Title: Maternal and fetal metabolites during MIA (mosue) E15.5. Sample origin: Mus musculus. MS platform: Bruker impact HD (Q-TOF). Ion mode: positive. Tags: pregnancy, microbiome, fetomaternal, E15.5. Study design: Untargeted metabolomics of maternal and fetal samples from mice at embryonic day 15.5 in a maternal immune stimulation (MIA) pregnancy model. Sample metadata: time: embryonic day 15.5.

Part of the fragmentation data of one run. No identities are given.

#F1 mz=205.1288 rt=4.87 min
strong (>30%): 205.129
medium (5-30%): 183.026 201.080 161.005 171.000 184.051 188.012 181.049 188.080 177.007 145.104 116.962 155.074 179.044 191.056 193.986 127.047 141.068 169.063 176.982 181.992 195.004 132.004 187.052 150.966 141.000 144.976 184.947

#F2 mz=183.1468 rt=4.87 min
strong (>30%): 156.137 183.151
medium (5-30%): 168.966 131.004 141.958 99.975 161.981 159.963 104.947 146.915 84.040 144.020 146.996 131.973 170.036 150.063
weak (<5%): 134.984 113.961 141.003

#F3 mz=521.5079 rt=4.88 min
strong (>30%): 464.265 518.960 358.219 519.293 498.497 464.763 487.326 519.612 86.094
medium (5-30%): 201.126 461.949 344.148 507.500 189.033 493.935 519.087 136.079 277.179 141.099 335.093 465.234 234.147 230.152 420.943 339.220 458.961 420.707 519.845

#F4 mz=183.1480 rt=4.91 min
strong (>30%): 156.138 183.147
medium (5-30%): 157.138 141.953 127.025 155.992 166.086 157.110 102.074 164.994 125.963 128.984 165.984
weak (<5%): 142.962 159.966 140.961 149.013

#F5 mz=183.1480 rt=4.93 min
strong (>30%): 183.146 156.135 159.966
medium (5-30%): 113.964 137.067 151.050 119.050 149.072 115.970 124.080 97.969 101.952 140.968 139.006 141.938 180.015 115.049 123.112 125.021 176.978 126.965 140.987 131.970 164.942
weak (<5%): 142.959

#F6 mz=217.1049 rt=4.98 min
strong (>30%): 217.105
medium (5-30%): 210.153 173.980 133.919 105.029 98.985 117.070 158.010 139.004 175.021 204.041 190.028 176.974 192.954 198.096 192.937 175.979 178.044 171.084
weak (<5%): 201.106 206.151 139.998 132.965 194.033 194.995

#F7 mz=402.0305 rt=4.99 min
strong (>30%): 379.017
medium (5-30%): 361.005 317.073 299.058 179.003 281.042 176.985 398.030 315.051 343.109 324.654 380.010 171.113 300.023 166.070 245.114 124.047 99.045 111.049 380.108 265.086 355.397 341.133 271.101 395.688 184.075 349.963 378.970

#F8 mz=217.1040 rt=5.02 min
strong (>30%): 217.103 95.015
medium (5-30%): 192.991 174.985 158.014 81.068 195.094 132.955 115.959 76.999 135.115 159.003 177.004 198.146 176.025 113.080 175.984 130.997

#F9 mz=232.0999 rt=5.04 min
strong (>30%): 232.096
medium (5-30%): 183.008 155.072 147.041 135.062 209.034 159.123 168.074 186.099 149.008 191.020 208.974 130.972

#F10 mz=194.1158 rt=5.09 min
strong (>30%): 194.118 135.043
medium (5-30%): 171.991 184.081 192.073 151.953 173.010 152.934 186.959 171.002 170.954 148.976 136.090 158.993 167.031
weak (<5%): 159.008

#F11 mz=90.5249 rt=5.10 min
strong (>30%): 87.003
medium (5-30%): 79.016
weak (<5%): 88.557

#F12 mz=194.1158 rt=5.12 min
strong (>30%): 194.114
medium (5-30%): 144.912 155.977 167.024 168.043 120.083 172.028 191.072 153.947 135.045 159.081 153.977
weak (<5%): 174.988
